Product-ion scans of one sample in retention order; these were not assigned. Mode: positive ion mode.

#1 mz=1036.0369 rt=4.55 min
  mz:80.949 ab:18
  mz:115.039 ab:31
  mz:140.067 ab:16
  mz:340.322 ab:16
  mz:413.258 ab:21
  mz:413.283 ab:16
  mz:414.283 ab:23
  mz:526.506 ab:31
  mz:943.994 ab:100
  mz:944.992 ab:25

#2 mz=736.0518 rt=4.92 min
  mz:115.046 ab:16
  mz:223.069 ab:15
  mz:300.685 ab:15
  mz:349.194 ab:15
  mz:622.023 ab:31
  mz:642.928 ab:19
  mz:644.009 ab:100
  mz:645.016 ab:33
  mz:660.926 ab:15
  mz:695.991 ab:21

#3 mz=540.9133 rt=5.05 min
  mz:153.001 ab:21
  mz:210.067 ab:32
  mz:352.948 ab:77
  mz:353.950 ab:17
  mz:354.945 ab:100
  mz:379.033 ab:89
  mz:381.028 ab:74
  mz:382.037 ab:17
  mz:538.916 ab:25
  mz:540.913 ab:38

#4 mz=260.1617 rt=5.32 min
  mz:112.994 ab:16
  mz:124.109 ab:16
  mz:125.117 ab:16
  mz:131.001 ab:100
  mz:132.008 ab:15
  mz:145.052 ab:23
  mz:149.014 ab:24
  mz:166.976 ab:25
  mz:167.017 ab:15
  mz:185.108 ab:15

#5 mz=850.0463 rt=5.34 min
  mz:188.966 ab:17
  mz:226.931 ab:19
  mz:232.838 ab:16
  mz:284.871 ab:18
  mz:469.485 ab:17
  mz:471.214 ab:20
  mz:489.203 ab:18
  mz:732.981 ab:16
  mz:807.998 ab:100
  mz:808.101 ab:30

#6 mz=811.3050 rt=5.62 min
  mz:184.075 ab:10
  mz:265.063 ab:11
  mz:395.169 ab:11
  mz:410.161 ab:9
  mz:425.137 ab:100
  mz:426.144 ab:22
  mz:427.135 ab:13
  mz:435.888 ab:8
  mz:644.017 ab:10
  mz:737.967 ab:10

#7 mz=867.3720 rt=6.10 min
  mz:437.197 ab:22
  mz:453.167 ab:100
  mz:453.227 ab:4
  mz:454.171 ab:30
  mz:455.168 ab:18

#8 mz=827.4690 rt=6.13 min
  mz:184.068 ab:11
  mz:254.999 ab:9
  mz:264.145 ab:9
  mz:413.284 ab:12
  mz:437.193 ab:100
  mz:438.194 ab:45
  mz:439.196 ab:16
  mz:497.123 ab:9
  mz:547.365 ab:9
  mz:683.343 ab:9

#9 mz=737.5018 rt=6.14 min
  mz:117.091 ab:19
  mz:118.090 ab:14
  mz:319.900 ab:16
  mz:377.003 ab:15
  mz:437.193 ab:47
  mz:438.193 ab:19
  mz:644.009 ab:33
  mz:685.725 ab:16
  mz:726.429 ab:13
  mz:737.501 ab:100

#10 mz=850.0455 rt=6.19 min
  mz:120.088 ab:6
  mz:433.182 ab:7
  mz:437.193 ab:100
  mz:437.280 ab:7
  mz:438.199 ab:29
  mz:505.079 ab:6
  mz:644.003 ab:6
  mz:675.983 ab:6
  mz:807.999 ab:39
  mz:809.013 ab:17

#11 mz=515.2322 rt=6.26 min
  mz:126.088 ab:10
  mz:164.923 ab:9
  mz:198.974 ab:100
  mz:207.108 ab:12
  mz:228.971 ab:10
  mz:327.230 ab:12
  mz:340.865 ab:9
  mz:343.965 ab:10
  mz:345.087 ab:9
  mz:515.228 ab:17

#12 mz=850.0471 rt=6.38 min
  mz:124.999 ab:12
  mz:131.003 ab:14
  mz:158.993 ab:12
  mz:300.968 ab:13
  mz:521.222 ab:14
  mz:685.917 ab:13
  mz:795.376 ab:15
  mz:808.000 ab:100
  mz:809.001 ab:61
  mz:809.139 ab:13

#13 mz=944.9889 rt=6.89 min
  mz:104.113 ab:83
  mz:151.017 ab:93
  mz:278.018 ab:81
  mz:291.203 ab:93
  mz:380.881 ab:84
  mz:413.256 ab:83
  mz:618.359 ab:83
  mz:625.100 ab:100
  mz:775.001 ab:81
  mz:897.658 ab:85

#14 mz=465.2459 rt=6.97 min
  mz:80.949 ab:10
  mz:107.087 ab:10
  mz:109.102 ab:11
  mz:149.016 ab:11
  mz:244.867 ab:10
  mz:322.279 ab:10
  mz:355.973 ab:10
  mz:397.182 ab:11
  mz:418.253 ab:11
  mz:465.244 ab:100

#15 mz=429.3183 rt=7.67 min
  mz:105.074 ab:10
  mz:109.067 ab:12
  mz:111.096 ab:15
  mz:149.016 ab:11
  mz:156.934 ab:12
  mz:158.087 ab:12
  mz:245.147 ab:11
  mz:327.082 ab:10
  mz:408.401 ab:10
  mz:429.313 ab:100

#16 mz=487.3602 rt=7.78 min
  mz:80.949 ab:11
  mz:102.090 ab:11
  mz:164.086 ab:14
  mz:184.069 ab:12
  mz:290.115 ab:13
  mz:336.785 ab:12
  mz:343.191 ab:12
  mz:391.223 ab:13
  mz:485.298 ab:12
  mz:487.359 ab:100

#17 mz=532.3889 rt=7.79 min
  mz:112.907 ab:23
  mz:121.063 ab:23
  mz:135.082 ab:25
  mz:151.005 ab:20
  mz:175.126 ab:27
  mz:245.135 ab:23
  mz:341.294 ab:24
  mz:418.156 ab:22
  mz:473.265 ab:25
  mz:532.387 ab:100

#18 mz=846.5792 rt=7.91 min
  mz:87.041 ab:24
  mz:117.092 ab:18
  mz:128.127 ab:16
  mz:184.074 ab:46
  mz:306.160 ab:17
  mz:538.195 ab:15
  mz:661.622 ab:29
  mz:721.226 ab:14
  mz:807.995 ab:100
  mz:809.007 ab:18

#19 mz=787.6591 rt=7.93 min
  mz:89.064 ab:11
  mz:89.867 ab:10
  mz:184.074 ab:100
  mz:185.077 ab:14
  mz:187.082 ab:12
  mz:261.172 ab:9
  mz:291.193 ab:11
  mz:331.169 ab:10
  mz:339.281 ab:9
  mz:359.002 ab:9

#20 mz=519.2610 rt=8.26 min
  mz:135.061 ab:8
  mz:180.072 ab:8
  mz:184.076 ab:7
  mz:251.041 ab:12
  mz:275.161 ab:7
  mz:307.110 ab:14
  mz:331.121 ab:7
  mz:419.229 ab:7
  mz:481.056 ab:11
  mz:519.262 ab:100

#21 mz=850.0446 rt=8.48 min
  mz:184.076 ab:37
  mz:187.077 ab:16
  mz:205.096 ab:15
  mz:254.257 ab:13
  mz:276.016 ab:19
  mz:519.258 ab:15
  mz:652.414 ab:13
  mz:808.000 ab:100
  mz:809.011 ab:27
  mz:840.282 ab:14

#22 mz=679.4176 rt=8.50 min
  mz:268.125 ab:6
  mz:270.336 ab:5
  mz:324.196 ab:7
  mz:495.258 ab:5
  mz:528.326 ab:5
  mz:529.318 ab:6
  mz:607.398 ab:12
  mz:664.449 ab:9
  mz:677.397 ab:5
  mz:679.417 ab:100

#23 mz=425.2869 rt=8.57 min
  mz:86.097 ab:6
  mz:113.133 ab:5
  mz:164.930 ab:5
  mz:212.150 ab:5
  mz:221.132 ab:5
  mz:243.994 ab:6
  mz:279.233 ab:5
  mz:311.821 ab:5
  mz:313.093 ab:6
  mz:425.286 ab:100

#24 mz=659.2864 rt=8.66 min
  mz:219.085 ab:8
  mz:260.988 ab:8
  mz:361.145 ab:7
  mz:495.260 ab:8
  mz:551.325 ab:9
  mz:583.251 ab:12
  mz:621.353 ab:9
  mz:639.312 ab:11
  mz:656.462 ab:8
  mz:659.286 ab:100

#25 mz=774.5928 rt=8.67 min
  mz:89.062 ab:14
  mz:96.056 ab:12
  mz:98.983 ab:13
  mz:117.096 ab:14
  mz:184.074 ab:100
  mz:219.181 ab:19
  mz:633.583 ab:18
  mz:659.288 ab:17
  mz:772.629 ab:12
  mz:774.582 ab:24

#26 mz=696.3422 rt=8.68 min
  mz:137.128 ab:10
  mz:184.072 ab:11
  mz:349.265 ab:11
  mz:559.340 ab:11
  mz:581.248 ab:31
  mz:581.376 ab:13
  mz:582.234 ab:11
  mz:637.303 ab:20
  mz:659.286 ab:100
  mz:659.367 ab:18

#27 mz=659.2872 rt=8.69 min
  mz:117.087 ab:11
  mz:136.063 ab:17
  mz:184.073 ab:27
  mz:187.069 ab:10
  mz:239.230 ab:10
  mz:304.146 ab:11
  mz:312.080 ab:9
  mz:638.320 ab:9
  mz:657.154 ab:9
  mz:659.288 ab:100

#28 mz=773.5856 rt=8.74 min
  mz:98.983 ab:15
  mz:184.073 ab:100
  mz:219.177 ab:35
  mz:264.265 ab:23
  mz:453.311 ab:15
  mz:631.560 ab:16
  mz:633.583 ab:35
  mz:634.576 ab:19
  mz:659.465 ab:14
  mz:773.583 ab:61

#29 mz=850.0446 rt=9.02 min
  mz:57.931 ab:11
  mz:190.123 ab:10
  mz:221.158 ab:11
  mz:323.333 ab:12
  mz:325.105 ab:10
  mz:413.264 ab:11
  mz:661.613 ab:13
  mz:808.003 ab:100
  mz:809.007 ab:18
  mz:810.001 ab:18

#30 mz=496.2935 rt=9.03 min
  mz:107.083 ab:8
  mz:123.135 ab:9
  mz:169.066 ab:9
  mz:173.135 ab:11
  mz:197.071 ab:9
  mz:210.988 ab:12
  mz:223.090 ab:9
  mz:283.273 ab:9
  mz:327.299 ab:10
  mz:496.294 ab:100

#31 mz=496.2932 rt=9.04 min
  mz:72.955 ab:12
  mz:105.070 ab:11
  mz:133.098 ab:13
  mz:265.115 ab:14
  mz:295.134 ab:11
  mz:308.118 ab:11
  mz:309.106 ab:11
  mz:390.297 ab:11
  mz:494.545 ab:13
  mz:496.297 ab:100

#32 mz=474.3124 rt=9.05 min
  mz:111.048 ab:15
  mz:250.061 ab:32
  mz:251.057 ab:14
  mz:306.126 ab:63
  mz:306.174 ab:15
  mz:307.118 ab:24
  mz:362.188 ab:100
  mz:363.193 ab:29
  mz:389.362 ab:14
  mz:418.254 ab:18

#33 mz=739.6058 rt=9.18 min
  mz:164.007 ab:11
  mz:184.074 ab:31
  mz:185.084 ab:11
  mz:381.299 ab:100
  mz:382.300 ab:32
  mz:383.310 ab:21
  mz:394.253 ab:12
  mz:524.358 ab:11
  mz:551.507 ab:11
  mz:736.593 ab:15

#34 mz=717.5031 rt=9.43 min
  mz:117.093 ab:30
  mz:131.033 ab:15
  mz:175.132 ab:29
  mz:184.073 ab:100
  mz:215.146 ab:11
  mz:233.172 ab:15
  mz:577.518 ab:49
  mz:578.517 ab:18
  mz:605.555 ab:12
  mz:715.541 ab:12

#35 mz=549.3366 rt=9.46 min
  mz:137.065 ab:21
  mz:226.078 ab:22
  mz:264.269 ab:100
  mz:278.283 ab:18
  mz:282.277 ab:28
  mz:283.276 ab:21
  mz:377.185 ab:16
  mz:434.252 ab:17
  mz:437.210 ab:19
  mz:546.374 ab:26

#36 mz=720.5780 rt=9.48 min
  mz:184.073 ab:100
  mz:185.079 ab:19
  mz:185.113 ab:7
  mz:186.126 ab:6
  mz:204.157 ab:6
  mz:233.178 ab:7
  mz:577.516 ab:17
  mz:578.525 ab:8
  mz:605.547 ab:8
  mz:720.576 ab:13

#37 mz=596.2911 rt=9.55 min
  mz:228.145 ab:10
  mz:309.324 ab:18
  mz:310.312 ab:15
  mz:311.285 ab:9
  mz:311.313 ab:37
  mz:311.368 ab:18
  mz:327.337 ab:13
  mz:371.167 ab:11
  mz:537.318 ab:10
  mz:596.297 ab:100

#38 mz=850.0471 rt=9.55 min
  mz:145.111 ab:12
  mz:194.124 ab:12
  mz:222.132 ab:11
  mz:371.186 ab:10
  mz:379.698 ab:10
  mz:537.312 ab:11
  mz:808.000 ab:100
  mz:809.001 ab:22
  mz:810.013 ab:12
  mz:850.052 ab:12

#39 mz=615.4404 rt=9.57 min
  mz:131.069 ab:13
  mz:133.084 ab:15
  mz:177.067 ab:14
  mz:204.132 ab:18
  mz:242.846 ab:16
  mz:287.197 ab:13
  mz:300.282 ab:16
  mz:341.345 ab:15
  mz:542.349 ab:13
  mz:615.443 ab:100

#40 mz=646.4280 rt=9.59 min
  mz:102.068 ab:12
  mz:135.077 ab:12
  mz:207.139 ab:22
  mz:212.095 ab:13
  mz:234.148 ab:19
  mz:264.267 ab:35
  mz:265.271 ab:19
  mz:290.738 ab:13
  mz:586.389 ab:13
  mz:646.427 ab:100

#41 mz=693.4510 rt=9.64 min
  mz:89.064 ab:12
  mz:109.100 ab:13
  mz:239.239 ab:14
  mz:291.208 ab:14
  mz:437.207 ab:23
  mz:505.345 ab:26
  mz:552.511 ab:13
  mz:661.585 ab:12
  mz:691.513 ab:27
  mz:693.455 ab:100

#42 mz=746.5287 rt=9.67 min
  mz:117.091 ab:53
  mz:157.104 ab:30
  mz:175.132 ab:43
  mz:184.075 ab:44
  mz:186.121 ab:41
  mz:244.164 ab:24
  mz:407.297 ab:23
  mz:603.534 ab:45
  mz:605.547 ab:100
  mz:606.551 ab:34

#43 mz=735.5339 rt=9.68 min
  mz:108.093 ab:14
  mz:117.092 ab:19
  mz:146.116 ab:13
  mz:175.132 ab:47
  mz:184.073 ab:100
  mz:204.149 ab:11
  mz:229.125 ab:12
  mz:233.174 ab:23
  mz:732.469 ab:36
  mz:733.470 ab:22

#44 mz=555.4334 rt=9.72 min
  mz:162.129 ab:21
  mz:163.111 ab:25
  mz:209.131 ab:16
  mz:218.116 ab:23
  mz:236.127 ab:100
  mz:237.130 ab:16
  mz:254.137 ab:63
  mz:264.269 ab:64
  mz:265.271 ab:17
  mz:553.470 ab:17

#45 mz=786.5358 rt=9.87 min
  mz:121.100 ab:10
  mz:175.131 ab:19
  mz:184.073 ab:100
  mz:186.122 ab:19
  mz:233.173 ab:31
  mz:371.244 ab:12
  mz:545.367 ab:13
  mz:663.460 ab:16
  mz:689.638 ab:17
  mz:786.538 ab:12

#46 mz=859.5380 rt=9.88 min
  mz:127.041 ab:8
  mz:129.094 ab:9
  mz:184.074 ab:24
  mz:197.065 ab:8
  mz:291.240 ab:8
  mz:370.264 ab:8
  mz:433.335 ab:8
  mz:523.361 ab:8
  mz:616.225 ab:8
  mz:859.538 ab:100

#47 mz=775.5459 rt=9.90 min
  mz:117.093 ab:70
  mz:173.117 ab:32
  mz:175.133 ab:100
  mz:177.107 ab:27
  mz:184.073 ab:88
  mz:186.125 ab:56
  mz:233.173 ab:60
  mz:273.188 ab:44
  mz:693.990 ab:55
  mz:756.553 ab:57

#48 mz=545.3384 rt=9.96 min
  mz:157.128 ab:15
  mz:216.135 ab:14
  mz:234.819 ab:15
  mz:248.984 ab:15
  mz:251.047 ab:52
  mz:307.108 ab:49
  mz:308.113 ab:21
  mz:363.170 ab:100
  mz:364.171 ab:49
  mz:373.187 ab:18

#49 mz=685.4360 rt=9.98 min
  mz:48.898 ab:16
  mz:155.005 ab:16
  mz:177.112 ab:14
  mz:282.274 ab:14
  mz:313.198 ab:15
  mz:338.337 ab:15
  mz:354.002 ab:14
  mz:500.345 ab:14
  mz:508.350 ab:15
  mz:685.427 ab:100

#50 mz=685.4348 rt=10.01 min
  mz:85.100 ab:16
  mz:117.094 ab:17
  mz:123.115 ab:17
  mz:171.067 ab:19
  mz:265.254 ab:19
  mz:295.158 ab:17
  mz:353.195 ab:17
  mz:465.342 ab:20
  mz:517.426 ab:18
  mz:685.429 ab:100

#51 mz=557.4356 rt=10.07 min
  mz:95.089 ab:14
  mz:219.217 ab:12
  mz:231.097 ab:14
  mz:256.267 ab:12
  mz:283.264 ab:23
  mz:340.809 ab:13
  mz:370.111 ab:13
  mz:459.822 ab:14
  mz:555.838 ab:12
  mz:557.437 ab:100

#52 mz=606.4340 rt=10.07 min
  mz:195.100 ab:14
  mz:207.107 ab:14
  mz:264.271 ab:19
  mz:276.158 ab:14
  mz:277.161 ab:23
  mz:304.157 ab:17
  mz:322.163 ab:100
  mz:434.286 ab:29
  mz:435.288 ab:15
  mz:603.440 ab:17

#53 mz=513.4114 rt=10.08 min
  mz:124.089 ab:5
  mz:256.265 ab:6
  mz:271.147 ab:4
  mz:283.261 ab:7
  mz:372.352 ab:5
  mz:398.836 ab:4
  mz:403.878 ab:5
  mz:435.320 ab:5
  mz:441.760 ab:5
  mz:513.412 ab:100

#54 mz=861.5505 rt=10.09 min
  mz:415.174 ab:97
  mz:471.237 ab:84
  mz:472.240 ab:28
  mz:527.300 ab:100
  mz:528.300 ab:42
  mz:563.223 ab:35
  mz:581.236 ab:48
  mz:619.287 ab:21
  mz:637.300 ab:29
  mz:675.354 ab:20

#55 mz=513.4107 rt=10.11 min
  mz:88.020 ab:8
  mz:144.104 ab:8
  mz:163.147 ab:8
  mz:213.080 ab:7
  mz:215.184 ab:8
  mz:228.239 ab:9
  mz:243.142 ab:9
  mz:275.191 ab:11
  mz:408.782 ab:8
  mz:513.414 ab:100

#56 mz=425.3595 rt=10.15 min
  mz:105.068 ab:15
  mz:149.130 ab:12
  mz:163.148 ab:15
  mz:216.188 ab:13
  mz:228.977 ab:13
  mz:282.283 ab:12
  mz:353.255 ab:12
  mz:407.293 ab:13
  mz:422.382 ab:15
  mz:425.359 ab:100

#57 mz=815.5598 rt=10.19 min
  mz:99.085 ab:14
  mz:117.092 ab:45
  mz:175.131 ab:25
  mz:184.073 ab:100
  mz:186.122 ab:30
  mz:215.142 ab:21
  mz:233.169 ab:20
  mz:273.183 ab:14
  mz:813.686 ab:22
  mz:815.557 ab:14

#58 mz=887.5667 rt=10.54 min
  mz:87.044 ab:8
  mz:149.021 ab:10
  mz:182.862 ab:8
  mz:221.008 ab:9
  mz:233.184 ab:12
  mz:362.252 ab:9
  mz:388.275 ab:8
  mz:428.964 ab:8
  mz:705.669 ab:10
  mz:887.570 ab:100

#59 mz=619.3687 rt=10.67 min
  mz:264.270 ab:18
  mz:331.958 ab:24
  mz:351.959 ab:17
  mz:393.968 ab:30
  mz:455.986 ab:18
  mz:475.996 ab:24
  mz:477.981 ab:53
  mz:540.004 ab:100
  mz:558.014 ab:39
  mz:619.365 ab:17

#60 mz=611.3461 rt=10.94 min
  mz:115.083 ab:22
  mz:137.134 ab:18
  mz:242.246 ab:21
  mz:313.180 ab:100
  mz:314.180 ab:47
  mz:553.384 ab:36
  mz:555.386 ab:20
  mz:608.576 ab:20
  mz:609.341 ab:39
  mz:611.339 ab:20

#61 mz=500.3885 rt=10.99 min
  mz:80.963 ab:14
  mz:211.132 ab:13
  mz:216.109 ab:14
  mz:341.188 ab:14
  mz:372.241 ab:15
  mz:390.398 ab:14
  mz:453.342 ab:14
  mz:457.275 ab:16
  mz:498.415 ab:19
  mz:500.391 ab:100

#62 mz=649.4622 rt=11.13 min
  mz:213.075 ab:40
  mz:262.254 ab:18
  mz:264.268 ab:43
  mz:282.280 ab:28
  mz:537.333 ab:21
  mz:589.530 ab:27
  mz:590.454 ab:21
  mz:646.639 ab:23
  mz:647.441 ab:48
  mz:649.460 ab:100

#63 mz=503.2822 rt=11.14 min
  mz:107.969 ab:15
  mz:190.137 ab:14
  mz:291.285 ab:13
  mz:370.700 ab:13
  mz:457.371 ab:17
  mz:458.297 ab:15
  mz:500.392 ab:21
  mz:501.364 ab:24
  mz:501.395 ab:33
  mz:503.281 ab:100

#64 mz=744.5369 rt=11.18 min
  mz:112.123 ab:19
  mz:184.073 ab:27
  mz:308.148 ab:19
  mz:316.164 ab:19
  mz:508.535 ab:18
  mz:605.541 ab:22
  mz:606.548 ab:19
  mz:645.361 ab:17
  mz:742.521 ab:20
  mz:744.540 ab:100

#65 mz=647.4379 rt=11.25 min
  mz:123.040 ab:18
  mz:211.060 ab:31
  mz:252.276 ab:22
  mz:264.269 ab:51
  mz:265.273 ab:19
  mz:474.292 ab:21
  mz:588.531 ab:16
  mz:591.357 ab:25
  mz:645.490 ab:19
  mz:647.437 ab:100

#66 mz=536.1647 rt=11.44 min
  mz:147.066 ab:30
  mz:149.043 ab:53
  mz:239.090 ab:20
  mz:262.252 ab:45
  mz:281.053 ab:41
  mz:281.301 ab:15
  mz:282.279 ab:100
  mz:299.061 ab:72
  mz:341.020 ab:19
  mz:344.966 ab:25

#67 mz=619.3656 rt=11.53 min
  mz:264.268 ab:53
  mz:334.930 ab:29
  mz:393.971 ab:29
  mz:413.976 ab:26
  mz:415.967 ab:31
  mz:455.988 ab:34
  mz:477.993 ab:42
  mz:540.008 ab:100
  mz:558.021 ab:23
  mz:619.364 ab:62

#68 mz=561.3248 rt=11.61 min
  mz:114.093 ab:11
  mz:264.271 ab:11
  mz:282.284 ab:28
  mz:309.319 ab:12
  mz:310.314 ab:12
  mz:515.316 ab:13
  mz:559.380 ab:50
  mz:559.481 ab:14
  mz:559.519 ab:27
  mz:561.323 ab:100

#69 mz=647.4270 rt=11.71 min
  mz:50.947 ab:9
  mz:264.281 ab:9
  mz:516.337 ab:8
  mz:555.534 ab:9
  mz:604.987 ab:10
  mz:608.422 ab:100
  mz:608.490 ab:9
  mz:609.419 ab:46
  mz:610.405 ab:9
  mz:647.432 ab:19

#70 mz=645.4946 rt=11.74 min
  mz:107.967 ab:12
  mz:179.036 ab:10
  mz:296.899 ab:13
  mz:474.344 ab:12
  mz:476.320 ab:11
  mz:479.318 ab:11
  mz:608.422 ab:100
  mz:608.547 ab:11
  mz:609.418 ab:22
  mz:643.464 ab:12

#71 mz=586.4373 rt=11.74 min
  mz:282.160 ab:8
  mz:324.202 ab:7
  mz:362.189 ab:17
  mz:418.250 ab:39
  mz:419.253 ab:18
  mz:474.311 ab:100
  mz:475.314 ab:38
  mz:476.318 ab:9
  mz:530.371 ab:36
  mz:531.376 ab:10

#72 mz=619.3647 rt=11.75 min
  mz:215.146 ab:17
  mz:264.267 ab:16
  mz:331.955 ab:19
  mz:333.949 ab:19
  mz:455.988 ab:26
  mz:475.992 ab:17
  mz:477.988 ab:36
  mz:540.006 ab:100
  mz:558.011 ab:22
  mz:619.367 ab:56

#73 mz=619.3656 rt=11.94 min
  mz:117.092 ab:18
  mz:259.168 ab:16
  mz:331.955 ab:21
  mz:455.993 ab:17
  mz:457.983 ab:20
  mz:475.990 ab:21
  mz:477.988 ab:60
  mz:540.012 ab:100
  mz:558.014 ab:46
  mz:619.366 ab:47

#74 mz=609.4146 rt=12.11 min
  mz:184.889 ab:14
  mz:234.235 ab:11
  mz:239.159 ab:14
  mz:267.266 ab:13
  mz:269.017 ab:13
  mz:353.229 ab:14
  mz:370.203 ab:11
  mz:501.717 ab:12
  mz:606.425 ab:17
  mz:609.414 ab:100

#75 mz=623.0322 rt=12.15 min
  mz:291.936 ab:16
  mz:393.973 ab:29
  mz:413.976 ab:17
  mz:455.983 ab:19
  mz:478.004 ab:18
  mz:540.005 ab:100
  mz:541.012 ab:21
  mz:558.020 ab:28
  mz:620.379 ab:21
  mz:623.035 ab:79

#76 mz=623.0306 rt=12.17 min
  mz:395.963 ab:21
  mz:415.972 ab:30
  mz:457.975 ab:24
  mz:475.997 ab:25
  mz:477.988 ab:21
  mz:540.004 ab:97
  mz:540.996 ab:20
  mz:558.020 ab:22
  mz:619.363 ab:21
  mz:623.031 ab:100

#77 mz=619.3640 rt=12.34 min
  mz:109.102 ab:20
  mz:274.931 ab:40
  mz:289.945 ab:26
  mz:331.947 ab:38
  mz:333.949 ab:37
  mz:477.987 ab:56
  mz:540.004 ab:100
  mz:558.012 ab:31
  mz:565.454 ab:21
  mz:619.364 ab:60

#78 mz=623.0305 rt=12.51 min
  mz:311.301 ab:15
  mz:393.976 ab:22
  mz:455.983 ab:31
  mz:477.989 ab:36
  mz:520.877 ab:16
  mz:540.004 ab:60
  mz:558.013 ab:40
  mz:616.976 ab:15
  mz:620.362 ab:23
  mz:623.031 ab:100

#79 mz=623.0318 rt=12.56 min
  mz:331.952 ab:23
  mz:413.973 ab:20
  mz:477.994 ab:47
  mz:540.005 ab:74
  mz:541.007 ab:21
  mz:558.012 ab:27
  mz:560.491 ab:27
  mz:561.511 ab:22
  mz:620.374 ab:31
  mz:623.038 ab:100

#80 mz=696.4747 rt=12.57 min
  mz:47.929 ab:12
  mz:87.045 ab:11
  mz:145.840 ab:13
  mz:203.132 ab:11
  mz:345.730 ab:11
  mz:460.266 ab:12
  mz:557.156 ab:12
  mz:560.499 ab:100
  mz:561.507 ab:34
  mz:562.514 ab:18

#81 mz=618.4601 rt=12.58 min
  mz:80.946 ab:21
  mz:413.970 ab:16
  mz:455.991 ab:27
  mz:475.982 ab:31
  mz:477.988 ab:15
  mz:540.004 ab:68
  mz:558.023 ab:15
  mz:560.498 ab:100
  mz:561.507 ab:28
  mz:615.569 ab:22

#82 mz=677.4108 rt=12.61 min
  mz:264.269 ab:14
  mz:283.259 ab:13
  mz:310.313 ab:13
  mz:541.035 ab:17
  mz:560.328 ab:14
  mz:560.506 ab:70
  mz:561.498 ab:16
  mz:562.520 ab:20
  mz:666.606 ab:13
  mz:677.412 ab:100

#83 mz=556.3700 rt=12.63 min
  mz:87.049 ab:97
  mz:133.086 ab:70
  mz:158.973 ab:73
  mz:172.077 ab:66
  mz:182.118 ab:65
  mz:283.186 ab:71
  mz:371.225 ab:100
  mz:396.838 ab:71
  mz:410.988 ab:82
  mz:554.524 ab:66

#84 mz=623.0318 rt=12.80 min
  mz:331.952 ab:27
  mz:393.973 ab:50
  mz:415.972 ab:29
  mz:475.987 ab:25
  mz:477.990 ab:52
  mz:540.004 ab:89
  mz:558.015 ab:47
  mz:619.359 ab:27
  mz:620.366 ab:31
  mz:623.035 ab:100

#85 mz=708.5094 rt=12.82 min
  mz:439.198 ab:21
  mz:495.265 ab:43
  mz:496.261 ab:21
  mz:551.326 ab:85
  mz:552.330 ab:43
  mz:607.387 ab:100
  mz:608.390 ab:31
  mz:663.459 ab:45
  mz:664.457 ab:19
  mz:705.437 ab:17

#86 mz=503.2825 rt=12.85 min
  mz:147.086 ab:15
  mz:175.152 ab:12
  mz:350.269 ab:15
  mz:399.236 ab:14
  mz:435.216 ab:13
  mz:457.275 ab:37
  mz:458.275 ab:21
  mz:501.191 ab:15
  mz:501.372 ab:17
  mz:503.282 ab:100

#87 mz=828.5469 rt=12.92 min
  mz:124.087 ab:15
  mz:125.079 ab:16
  mz:162.104 ab:15
  mz:165.114 ab:33
  mz:166.098 ab:100
  mz:166.135 ab:14
  mz:184.077 ab:16
  mz:185.119 ab:16
  mz:289.199 ab:14
  mz:608.400 ab:13

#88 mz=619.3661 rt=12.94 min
  mz:373.969 ab:26
  mz:416.004 ab:21
  mz:475.995 ab:27
  mz:477.979 ab:44
  mz:478.997 ab:31
  mz:540.005 ab:83
  mz:558.010 ab:40
  mz:573.361 ab:28
  mz:574.355 ab:30
  mz:619.368 ab:100

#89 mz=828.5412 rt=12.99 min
  mz:115.110 ab:13
  mz:138.102 ab:11
  mz:148.083 ab:12
  mz:163.097 ab:13
  mz:165.113 ab:73
  mz:166.098 ab:100
  mz:167.105 ab:40
  mz:167.138 ab:13
  mz:489.278 ab:11
  mz:685.434 ab:14

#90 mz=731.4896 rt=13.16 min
  mz:85.100 ab:9
  mz:151.147 ab:9
  mz:184.073 ab:23
  mz:352.859 ab:9
  mz:593.532 ab:12
  mz:685.434 ab:15
  mz:686.439 ab:63
  mz:687.445 ab:100
  mz:688.444 ab:28
  mz:689.437 ab:17

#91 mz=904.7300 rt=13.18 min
  mz:87.046 ab:12
  mz:124.089 ab:20
  mz:241.115 ab:11
  mz:242.284 ab:100
  mz:243.286 ab:28
  mz:247.165 ab:29
  mz:551.323 ab:14
  mz:607.390 ab:15
  mz:663.451 ab:45
  mz:664.454 ab:9

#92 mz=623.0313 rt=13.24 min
  mz:289.939 ab:11
  mz:331.953 ab:12
  mz:351.960 ab:16
  mz:393.970 ab:26
  mz:455.985 ab:18
  mz:475.996 ab:24
  mz:477.991 ab:23
  mz:540.005 ab:100
  mz:558.019 ab:17
  mz:623.031 ab:82

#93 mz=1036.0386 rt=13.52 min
  mz:115.035 ab:41
  mz:269.166 ab:22
  mz:399.901 ab:14
  mz:413.273 ab:17
  mz:517.837 ab:17
  mz:526.516 ab:17
  mz:622.022 ab:19
  mz:857.016 ab:15
  mz:922.008 ab:17
  mz:943.995 ab:100

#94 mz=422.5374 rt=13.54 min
  mz:131.001 ab:100
  mz:223.271 ab:58
  mz:295.190 ab:66
  mz:307.999 ab:56
  mz:313.201 ab:77
  mz:317.876 ab:58
  mz:328.900 ab:61
  mz:331.226 ab:57
  mz:356.201 ab:58
  mz:383.235 ab:67

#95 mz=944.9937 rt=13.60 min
  mz:376.918 ab:50
  mz:402.867 ab:50
  mz:518.208 ab:78
  mz:554.966 ab:50
  mz:622.028 ab:67
  mz:744.065 ab:74
  mz:753.361 ab:55
  mz:770.645 ab:55
  mz:811.201 ab:66
  mz:944.994 ab:100

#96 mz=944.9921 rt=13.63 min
  mz:319.932 ab:31
  mz:325.944 ab:30
  mz:473.023 ab:31
  mz:622.029 ab:53
  mz:653.775 ab:31
  mz:739.047 ab:39
  mz:758.712 ab:28
  mz:804.596 ab:34
  mz:922.001 ab:37
  mz:944.990 ab:100

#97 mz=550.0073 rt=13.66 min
  mz:95.009 ab:44
  mz:113.963 ab:21
  mz:115.960 ab:100
  mz:133.974 ab:18
  mz:269.973 ab:18
  mz:353.954 ab:17
  mz:388.185 ab:18
  mz:413.429 ab:17
  mz:459.856 ab:20
  mz:526.992 ab:20

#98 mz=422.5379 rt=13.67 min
  mz:99.118 ab:15
  mz:131.002 ab:100
  mz:149.013 ab:24
  mz:167.026 ab:23
  mz:223.039 ab:14
  mz:261.972 ab:14
  mz:312.980 ab:15
  mz:313.201 ab:17
  mz:339.196 ab:20
  mz:341.240 ab:23

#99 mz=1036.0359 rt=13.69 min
  mz:115.037 ab:33
  mz:115.063 ab:15
  mz:413.273 ab:25
  mz:443.826 ab:14
  mz:453.506 ab:14
  mz:526.507 ab:51
  mz:528.517 ab:13
  mz:704.259 ab:14
  mz:943.992 ab:100
  mz:944.987 ab:26

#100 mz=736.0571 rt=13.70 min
  mz:131.005 ab:20
  mz:149.013 ab:15
  mz:230.801 ab:12
  mz:315.044 ab:18
  mz:418.420 ab:11
  mz:541.483 ab:14
  mz:622.030 ab:23
  mz:623.033 ab:16
  mz:644.008 ab:100
  mz:645.009 ab:34

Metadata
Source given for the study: Homo sapiens
Acquired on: maXis
Preparation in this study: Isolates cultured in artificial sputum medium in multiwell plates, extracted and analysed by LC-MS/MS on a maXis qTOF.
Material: culture
Medium: artificial sputum medium
Project: CF Strains ASM Media
Keywords: Cystic Fibrosis, isolates, pathogen
Repository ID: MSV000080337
